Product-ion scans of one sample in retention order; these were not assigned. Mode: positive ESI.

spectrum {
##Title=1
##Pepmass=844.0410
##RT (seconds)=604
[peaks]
250.251 : 14
544.444 : 20
544.552 : 100
547.448 : 20
547.481 : 50
548.481 : 30
549.479 : 30
575.498 : 21
599.488 : 52
826.708 : 49
826.741 : 25
827.693 : 41
827.711 : 12
}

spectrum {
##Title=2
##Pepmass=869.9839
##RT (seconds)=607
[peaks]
250.255 : 14
523.465 : 45
524.483 : 54
548.486 : 27
571.481 : 21
572.469 : 28
572.494 : 7
572.575 : 73
572.605 : 21
573.471 : 35
573.490 : 82
574.479 : 33
575.498 : 70
596.472 : 36
596.498 : 7
597.478 : 33
598.497 : 36
600.492 : 7
624.507 : 29
852.711 : 43
852.738 : 34
853.737 : 100
}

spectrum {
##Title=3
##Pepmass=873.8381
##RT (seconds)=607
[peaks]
263.238 : 6
573.487 : 33
574.490 : 55
575.501 : 73
576.504 : 100
577.518 : 10
578.521 : 19
599.502 : 49
600.505 : 81
601.518 : 24
602.520 : 50
838.735 : 9
856.743 : 77
}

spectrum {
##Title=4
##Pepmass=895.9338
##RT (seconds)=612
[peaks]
88.115 : 72
89.121 : 21
116.143 : 80
117.147 : 13
264.272 : 38
549.486 : 81
550.486 : 100
552.504 : 17
561.503 : 53
563.490 : 31
575.488 : 24
575.532 : 43
587.505 : 14
596.496 : 19
597.469 : 19
598.488 : 55
599.487 : 52
600.484 : 19
600.515 : 96
601.529 : 71
612.622 : 20
613.607 : 10
613.616 : 31
622.489 : 25
622.504 : 10
624.513 : 15
878.726 : 10
895.937 : 18
}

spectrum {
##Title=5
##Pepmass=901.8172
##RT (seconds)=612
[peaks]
599.504 : 7
600.503 : 36
601.510 : 76
602.517 : 100
603.525 : 92
604.528 : 80
605.541 : 8
606.547 : 7
628.536 : 3
866.757 : 7
883.766 : 4
884.769 : 67
}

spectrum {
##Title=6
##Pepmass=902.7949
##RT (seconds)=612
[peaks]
339.285 : 1
340.293 : 1
575.499 : 1
600.503 : 3
601.510 : 9
602.515 : 13
603.522 : 17
604.528 : 14
605.532 : 8
606.549 : 1
628.535 : 1
629.531 : 1
884.761 : 1
885.772 : 11
902.797 : 100
}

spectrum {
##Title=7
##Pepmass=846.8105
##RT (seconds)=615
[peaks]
263.237 : 4
547.472 : 53
549.487 : 100
551.503 : 12
573.487 : 98
575.502 : 75
577.518 : 8
601.519 : 46
603.532 : 4
811.716 : 4
829.726 : 20
}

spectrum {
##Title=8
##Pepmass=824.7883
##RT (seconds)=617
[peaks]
523.470 : 20
524.475 : 56
525.477 : 55
549.487 : 24
550.490 : 85
551.494 : 100
552.504 : 14
553.507 : 16
577.517 : 10
578.521 : 42
579.524 : 58
807.733 : 4
}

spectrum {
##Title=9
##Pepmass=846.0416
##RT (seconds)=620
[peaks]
545.458 : 25
545.483 : 16
547.470 : 25
548.464 : 58
549.483 : 33
549.500 : 25
550.496 : 8
551.530 : 8
563.502 : 100
564.513 : 25
571.489 : 25
572.476 : 34
573.491 : 15
577.543 : 17
588.514 : 30
600.504 : 30
601.531 : 26
602.513 : 17
}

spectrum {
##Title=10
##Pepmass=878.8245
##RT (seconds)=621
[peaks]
575.501 : 4
576.504 : 25
577.508 : 57
578.512 : 100
579.517 : 88
580.526 : 53
581.530 : 28
602.523 : 15
603.523 : 45
604.528 : 66
605.531 : 51
606.540 : 12
607.550 : 7
861.771 : 19
}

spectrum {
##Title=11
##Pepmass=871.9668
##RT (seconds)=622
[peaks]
573.476 : 16
573.495 : 16
574.474 : 18
574.501 : 48
575.492 : 66
575.508 : 11
576.514 : 93
577.514 : 16
578.498 : 5
597.495 : 27
598.503 : 5
599.493 : 11
599.515 : 18
600.485 : 11
600.508 : 64
601.504 : 11
601.520 : 27
854.698 : 100
854.722 : 39
855.761 : 13
}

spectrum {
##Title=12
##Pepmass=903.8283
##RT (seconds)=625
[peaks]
601.518 : 12
602.521 : 52
603.526 : 100
604.530 : 97
605.540 : 47
606.543 : 39
868.769 : 3
886.783 : 25
}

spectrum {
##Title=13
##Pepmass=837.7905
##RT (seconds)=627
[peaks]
537.485 : 47
538.489 : 85
549.484 : 12
550.491 : 18
551.504 : 4
552.508 : 10
563.502 : 47
564.506 : 100
565.516 : 4
566.524 : 7
577.517 : 29
578.522 : 67
591.536 : 7
592.538 : 14
820.736 : 3
}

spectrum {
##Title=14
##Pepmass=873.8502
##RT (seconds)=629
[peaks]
314.273 : 3
337.260 : 4
551.500 : 6
552.503 : 15
573.481 : 13
574.489 : 24
575.501 : 100
576.504 : 98
577.515 : 63
578.521 : 16
599.501 : 32
600.505 : 66
601.516 : 64
602.529 : 22
603.517 : 4
838.723 : 3
856.736 : 46
857.745 : 19
}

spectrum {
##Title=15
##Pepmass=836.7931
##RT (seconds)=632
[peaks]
523.470 : 3
535.473 : 3
537.486 : 72
549.487 : 17
551.504 : 13
563.503 : 100
565.517 : 7
577.517 : 60
591.532 : 11
}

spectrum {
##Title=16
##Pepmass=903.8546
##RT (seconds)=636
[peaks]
601.517 : 4
602.521 : 8
603.532 : 68
604.535 : 100
605.548 : 4
606.550 : 8
630.552 : 4
886.790 : 11
}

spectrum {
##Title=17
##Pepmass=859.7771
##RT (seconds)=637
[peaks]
313.275 : 3
551.512 : 9
561.532 : 4
562.529 : 3
577.518 : 100
600.501 : 5
601.508 : 6
603.531 : 55
605.557 : 5
841.742 : 6
859.767 : 80
}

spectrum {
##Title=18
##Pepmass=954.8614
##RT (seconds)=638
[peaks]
297.253 : 6
298.260 : 4
316.268 : 12
317.280 : 8
339.291 : 9
601.510 : 13
602.516 : 6
603.532 : 22
604.542 : 41
605.540 : 59
625.529 : 4
627.516 : 7
627.526 : 10
629.524 : 4
630.547 : 4
633.587 : 7
652.544 : 17
653.512 : 4
653.538 : 17
653.564 : 10
654.553 : 73
655.502 : 4
655.553 : 100
657.572 : 15
919.795 : 8
935.797 : 5
937.809 : 100
}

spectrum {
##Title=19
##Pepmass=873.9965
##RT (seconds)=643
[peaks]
264.246 : 4
339.283 : 4
573.487 : 16
574.490 : 23
575.500 : 49
576.504 : 100
577.515 : 22
578.526 : 14
591.527 : 61
593.548 : 5
599.498 : 18
599.519 : 7
600.505 : 61
601.519 : 19
602.523 : 33
603.532 : 28
605.549 : 4
617.543 : 9
855.764 : 5
856.710 : 5
856.757 : 48
}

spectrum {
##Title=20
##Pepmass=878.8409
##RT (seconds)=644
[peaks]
575.501 : 3
576.506 : 12
577.516 : 48
578.521 : 87
579.526 : 100
580.536 : 9
581.539 : 9
603.534 : 16
604.537 : 57
605.542 : 81
861.779 : 6
}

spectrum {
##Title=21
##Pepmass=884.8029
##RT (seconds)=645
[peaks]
537.523 : 7
599.501 : 31
601.517 : 90
611.534 : 3
626.520 : 5
627.531 : 35
867.775 : 7
884.795 : 100
}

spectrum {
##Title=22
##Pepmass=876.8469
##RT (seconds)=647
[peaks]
575.500 : 11
577.517 : 100
579.530 : 9
603.533 : 68
}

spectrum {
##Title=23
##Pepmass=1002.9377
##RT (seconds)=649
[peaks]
88.114 : 8
116.144 : 100
1002.936 : 100
}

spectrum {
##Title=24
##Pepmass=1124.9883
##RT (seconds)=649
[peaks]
243.209 : 4
261.223 : 7
317.247 : 7
545.444 : 6
547.471 : 32
549.490 : 16
549.512 : 6
569.456 : 9
571.471 : 48
573.486 : 30
575.495 : 35
575.515 : 19
577.523 : 8
597.469 : 13
597.498 : 15
599.490 : 20
599.510 : 24
601.520 : 30
603.534 : 16
657.489 : 9
809.709 : 8
825.688 : 74
827.712 : 81
851.703 : 62
853.678 : 4
853.720 : 79
879.739 : 34
1125.002 : 100
}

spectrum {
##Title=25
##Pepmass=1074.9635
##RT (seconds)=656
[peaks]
235.211 : 1
261.222 : 1
285.241 : 1
495.437 : 2
519.440 : 6
521.458 : 7
523.473 : 13
545.455 : 9
547.473 : 7
549.490 : 11
551.494 : 5
573.484 : 11
575.495 : 9
577.517 : 11
578.530 : 2
601.524 : 7
603.527 : 1
605.536 : 1
773.667 : 1
775.661 : 1
783.684 : 6
801.693 : 28
811.719 : 2
829.725 : 6
857.751 : 2
1057.895 : 2
1057.934 : 2
1074.954 : 100
}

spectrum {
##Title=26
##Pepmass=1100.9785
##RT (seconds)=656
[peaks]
261.222 : 2
519.437 : 2
521.455 : 3
523.472 : 5
545.458 : 7
547.467 : 10
549.486 : 11
551.503 : 3
571.471 : 6
573.486 : 15
575.503 : 13
577.517 : 8
599.505 : 7
601.518 : 6
603.535 : 3
801.693 : 8
809.695 : 3
811.715 : 1
827.708 : 39
829.719 : 6
855.737 : 17
883.764 : 1
1083.947 : 2
1100.976 : 100
}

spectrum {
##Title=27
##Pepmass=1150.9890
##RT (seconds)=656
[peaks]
547.473 : 2
549.489 : 4
569.456 : 2
571.469 : 3
573.483 : 3
575.498 : 10
577.520 : 6
595.463 : 2
597.480 : 5
599.510 : 5
601.518 : 6
603.531 : 4
623.499 : 2
625.521 : 2
825.697 : 1
829.736 : 2
851.711 : 15
853.723 : 12
855.725 : 2
855.743 : 1
855.790 : 1
859.728 : 2
877.723 : 17
879.738 : 3
879.767 : 2
905.753 : 1
1133.944 : 1
1150.991 : 100
}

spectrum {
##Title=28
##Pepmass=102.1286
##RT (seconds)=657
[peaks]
58.069 : 22
60.049 : 30
60.085 : 12
72.083 : 4
74.099 : 15
102.130 : 100
}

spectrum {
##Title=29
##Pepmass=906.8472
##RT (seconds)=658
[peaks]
577.515 : 51
579.530 : 15
605.545 : 100
606.552 : 17
607.560 : 79
633.577 : 61
889.818 : 4
906.841 : 73
}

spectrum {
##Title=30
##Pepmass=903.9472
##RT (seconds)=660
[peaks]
601.518 : 6
602.521 : 14
603.533 : 53
604.537 : 100
605.544 : 7
606.553 : 13
630.551 : 3
886.789 : 9
}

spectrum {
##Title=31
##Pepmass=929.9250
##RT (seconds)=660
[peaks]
600.507 : 3
601.517 : 24
602.521 : 38
603.534 : 14
604.536 : 24
606.548 : 4
628.538 : 9
629.549 : 37
630.548 : 100
631.566 : 22
632.570 : 42
912.807 : 27
}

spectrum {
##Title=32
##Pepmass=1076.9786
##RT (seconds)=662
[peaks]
521.454 : 8
523.471 : 59
547.471 : 33
549.485 : 14
551.503 : 14
575.503 : 24
577.520 : 5
603.532 : 2
803.710 : 9
1059.937 : 3
1076.974 : 100
}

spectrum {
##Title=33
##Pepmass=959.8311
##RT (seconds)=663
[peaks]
573.486 : 4
574.489 : 5
575.504 : 6
576.505 : 8
601.518 : 40
602.522 : 64
603.534 : 14
604.538 : 22
606.553 : 3
629.547 : 9
630.553 : 17
631.566 : 18
632.568 : 30
633.581 : 5
634.584 : 9
657.583 : 5
658.584 : 11
659.597 : 55
660.600 : 100
661.613 : 39
662.615 : 77
685.611 : 5
686.616 : 13
687.626 : 3
688.630 : 7
924.846 : 4
942.854 : 25
}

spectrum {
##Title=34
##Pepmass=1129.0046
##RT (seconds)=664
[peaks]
547.473 : 7
549.488 : 17
551.503 : 9
573.488 : 29
575.503 : 48
577.519 : 29
599.504 : 25
601.518 : 45
603.535 : 11
829.727 : 26
831.740 : 4
837.732 : 5
855.741 : 95
857.759 : 22
872.769 : 3
883.773 : 9
1111.982 : 7
1129.006 : 100
}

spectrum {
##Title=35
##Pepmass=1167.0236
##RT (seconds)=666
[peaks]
261.223 : 1
549.517 : 1
563.508 : 2
575.502 : 4
577.519 : 4
585.477 : 3
587.505 : 4
589.520 : 4
591.536 : 3
597.504 : 1
599.499 : 4
601.518 : 5
603.538 : 4
611.500 : 3
613.515 : 3
843.763 : 2
851.750 : 2
853.719 : 2
867.737 : 23
869.763 : 12
879.733 : 5
881.723 : 3
881.769 : 4
893.760 : 10
895.798 : 2
1149.998 : 3
1150.037 : 1
1167.020 : 100
}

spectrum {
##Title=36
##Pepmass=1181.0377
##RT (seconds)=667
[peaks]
599.501 : 31
601.516 : 53
603.532 : 27
863.744 : 5
865.759 : 4
881.754 : 100
883.770 : 51
898.783 : 3
907.773 : 6
909.789 : 3
1164.013 : 5
1181.034 : 95
}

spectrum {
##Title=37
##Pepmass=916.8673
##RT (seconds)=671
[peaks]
547.468 : 3
573.486 : 4
575.502 : 5
589.555 : 11
591.567 : 9
601.517 : 13
603.531 : 8
617.584 : 84
619.602 : 91
629.551 : 6
631.564 : 3
643.601 : 22
645.617 : 31
671.631 : 11
673.646 : 3
899.840 : 27
916.861 : 100
}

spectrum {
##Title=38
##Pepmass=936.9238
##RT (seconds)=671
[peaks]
550.489 : 6
551.496 : 5
577.518 : 16
578.521 : 47
579.524 : 40
605.550 : 21
606.552 : 66
607.556 : 72
608.568 : 12
609.571 : 12
633.580 : 22
634.583 : 77
635.588 : 100
636.599 : 82
637.602 : 90
661.610 : 13
662.615 : 52
663.617 : 65
665.627 : 4
690.645 : 3
691.649 : 6
919.853 : 6
}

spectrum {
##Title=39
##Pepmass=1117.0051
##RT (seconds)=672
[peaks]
537.491 : 4
547.467 : 2
549.483 : 2
551.507 : 2
559.466 : 2
561.487 : 5
563.503 : 10
565.519 : 2
573.481 : 4
575.474 : 2
575.509 : 6
576.500 : 1
577.517 : 15
579.527 : 1
587.507 : 8
589.524 : 4
591.536 : 4
601.518 : 12
603.533 : 2
817.753 : 1
825.752 : 2
829.730 : 3
843.738 : 24
857.752 : 9
1017.975 : 1
1099.948 : 3
1099.979 : 3
1117.011 : 100
}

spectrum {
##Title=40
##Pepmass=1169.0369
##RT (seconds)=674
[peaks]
261.226 : 2
573.493 : 2
575.498 : 4
577.519 : 7
587.508 : 4
589.520 : 4
591.536 : 5
599.504 : 7
601.518 : 13
603.527 : 8
605.557 : 2
613.518 : 8
615.527 : 6
617.545 : 1
839.749 : 2
855.741 : 2
857.752 : 2
869.759 : 34
871.773 : 6
881.752 : 5
883.769 : 6
886.771 : 2
886.815 : 1
895.772 : 25
897.782 : 2
1152.007 : 2
1152.040 : 2
1169.037 : 100
}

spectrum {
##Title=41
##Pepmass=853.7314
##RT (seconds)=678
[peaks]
551.502 : 30
552.507 : 47
553.509 : 5
554.508 : 4
578.522 : 6
579.531 : 56
580.536 : 100
608.576 : 3
}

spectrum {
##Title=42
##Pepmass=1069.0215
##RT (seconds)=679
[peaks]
264.273 : 2
522.523 : 2
530.530 : 1
728.679 : 1
756.722 : 3
784.753 : 11
786.768 : 34
788.786 : 6
802.762 : 1
804.749 : 2
804.791 : 2
812.780 : 14
814.799 : 4
830.802 : 1
840.801 : 3
868.809 : 1
1069.014 : 100
}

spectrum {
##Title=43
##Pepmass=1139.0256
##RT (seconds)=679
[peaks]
573.488 : 10
575.501 : 35
577.519 : 9
585.574 : 1
599.501 : 33
601.518 : 36
603.531 : 7
627.536 : 2
838.804 : 4
839.736 : 2
839.802 : 12
840.815 : 6
841.759 : 3
841.815 : 15
855.751 : 2
865.759 : 3
865.805 : 3
866.831 : 3
867.780 : 1
867.833 : 9
881.761 : 5
893.843 : 1
1121.057 : 2
1122.046 : 21
1139.019 : 100
}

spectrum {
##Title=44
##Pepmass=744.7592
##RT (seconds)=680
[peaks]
97.101 : 3
111.117 : 3
125.134 : 5
279.234 : 8
298.272 : 5
347.359 : 3
447.493 : 38
464.505 : 3
471.500 : 3
503.485 : 4
517.499 : 5
603.531 : 3
615.602 : 5
727.728 : 85
744.757 : 100
}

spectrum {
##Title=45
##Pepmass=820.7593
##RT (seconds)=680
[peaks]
521.455 : 74
523.471 : 69
547.470 : 100
549.487 : 41
575.501 : 83
577.516 : 14
603.531 : 21
803.718 : 4
}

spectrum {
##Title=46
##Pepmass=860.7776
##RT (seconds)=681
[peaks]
263.235 : 3
547.458 : 3
561.487 : 72
562.472 : 4
563.500 : 100
563.568 : 6
565.515 : 4
573.480 : 8
575.501 : 53
575.532 : 5
577.515 : 19
578.514 : 10
587.501 : 46
587.587 : 4
589.518 : 14
589.551 : 5
601.512 : 72
602.525 : 7
603.531 : 60
604.530 : 9
615.618 : 4
843.742 : 27
}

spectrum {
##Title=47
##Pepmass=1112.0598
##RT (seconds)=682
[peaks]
236.234 : 3
264.269 : 4
584.574 : 5
754.685 : 7
754.713 : 9
782.734 : 18
810.769 : 12
812.783 : 35
814.795 : 32
816.829 : 3
838.740 : 6
838.797 : 14
840.818 : 20
855.743 : 4
866.829 : 15
868.836 : 4
894.849 : 4
894.867 : 3
1095.035 : 100
}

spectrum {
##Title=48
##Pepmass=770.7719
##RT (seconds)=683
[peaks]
85.105 : 4
97.102 : 3
109.108 : 5
111.124 : 6
250.253 : 4
277.212 : 4
359.390 : 4
447.482 : 7
471.490 : 16
473.520 : 4
475.525 : 26
492.551 : 4
495.446 : 11
495.466 : 4
496.436 : 32
497.446 : 33
497.510 : 4
523.477 : 12
524.476 : 43
525.485 : 21
552.482 : 10
552.535 : 4
553.506 : 20
555.577 : 3
641.595 : 4
753.744 : 74
753.767 : 33
770.773 : 100
}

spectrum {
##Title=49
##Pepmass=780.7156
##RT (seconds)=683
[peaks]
116.143 : 1
117.147 : 1
236.237 : 1
262.251 : 10
264.266 : 4
481.417 : 2
482.425 : 3
498.481 : 6
500.481 : 11
507.438 : 4
509.455 : 1
521.438 : 2
521.463 : 3
523.476 : 2
524.492 : 4
535.440 : 2
535.480 : 3
563.481 : 5
563.507 : 2
745.588 : 3
745.619 : 1
780.720 : 100
}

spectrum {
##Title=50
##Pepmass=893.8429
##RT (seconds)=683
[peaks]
88.114 : 2
262.253 : 3
263.256 : 1
549.486 : 2
550.493 : 3
563.537 : 2
564.541 : 4
566.563 : 3
577.514 : 3
578.521 : 6
591.567 : 7
592.566 : 15
593.587 : 19
594.587 : 40
605.549 : 4
606.550 : 7
611.589 : 2
612.604 : 2
613.609 : 4
619.600 : 16
620.605 : 34
621.615 : 5
622.617 : 13
647.631 : 5
648.635 : 13
876.846 : 10
893.851 : 100
}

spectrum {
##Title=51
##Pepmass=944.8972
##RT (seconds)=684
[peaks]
88.114 : 6
575.502 : 14
577.518 : 6
601.519 : 8
603.529 : 7
643.600 : 3
645.616 : 88
647.632 : 77
671.632 : 61
673.647 : 33
699.662 : 4
927.870 : 28
944.890 : 100
}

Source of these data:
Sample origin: Homo sapiens
Method: positive ion mode
Material: white adipose tissue
Time: 7 days
Dose: 1 uM
Dataset: Metabolomics Workbench ST000675 - GNPS - Effects of rosiglitazone treatment on lipid composition
